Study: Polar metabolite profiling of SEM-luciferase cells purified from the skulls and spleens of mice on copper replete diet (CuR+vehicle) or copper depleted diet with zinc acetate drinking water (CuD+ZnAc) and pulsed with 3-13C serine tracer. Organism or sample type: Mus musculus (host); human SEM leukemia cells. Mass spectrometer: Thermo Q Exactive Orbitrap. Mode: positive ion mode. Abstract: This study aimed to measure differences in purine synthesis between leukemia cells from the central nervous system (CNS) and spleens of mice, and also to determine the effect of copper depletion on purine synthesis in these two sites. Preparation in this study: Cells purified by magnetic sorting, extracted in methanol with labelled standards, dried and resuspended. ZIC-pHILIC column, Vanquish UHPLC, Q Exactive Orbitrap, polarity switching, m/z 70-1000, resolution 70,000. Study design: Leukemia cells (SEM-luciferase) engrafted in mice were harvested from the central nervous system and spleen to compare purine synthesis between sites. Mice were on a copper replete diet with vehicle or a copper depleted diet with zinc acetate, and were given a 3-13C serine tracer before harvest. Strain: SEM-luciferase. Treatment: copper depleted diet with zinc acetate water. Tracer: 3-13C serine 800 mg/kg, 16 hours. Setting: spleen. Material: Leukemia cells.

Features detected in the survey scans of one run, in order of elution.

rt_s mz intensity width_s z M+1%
512 472.100 2.6e5 21 - -
512 394.084 2.5e5 13 - -
512 86.060 2.1e5 14 - -
513 279.677 4.1e5 21 - -
514 224.073 8.3e5 11 - -
514 280.178 3.0e5 7 - -
514 75.031 2.0e5 11 - -
515 462.038 6.2e5 9 - -
515 346.046 5.0e5 7 - -
515 273.067 4.9e5 10 - -
515 130.010 4.2e5 10 - -
515 507.081 3.5e5 9 - -
515 119.085 2.7e5 24 - -
515 169.985 2.6e5 7 - -
516 221.000 7.1e5 30 - -
516 172.060 4.7e5 17 - -
516 482.376 3.5e5 23 - -
516 107.065 2.9e5 6 - -
518 587.101 8.4e5 7 - -
518 85.028 7.6e5 15 - -
518 153.070 4.4e5 7 - -
518 493.044 3.2e5 10 - -
518 168.157 2.4e5 29 - -
519 130.045 9.1e5 15 - -
519 713.039 8.8e5 10 - -
519 609.139 8.1e5 3 - -
519 130.053 8.0e5 16 - -
519 104.077 5.7e5 21 - -
519 490.062 3.1e5 9 - -
520 148.071 1.0e6 6 - -
520 184.063 9.3e5 5 - -
520 645.071 7.7e5 8 1 47
520 651.075 6.3e5 8 1 46
520 353.008 5.7e5 14 - -
520 711.007 4.7e5 14 - -
520 535.030 4.7e5 14 - -
520 425.022 3.3e5 24 - -
520 810.476 2.8e5 8 - -
520 570.424 2.6e5 70 - -
520 82.065 2.3e5 11 - -
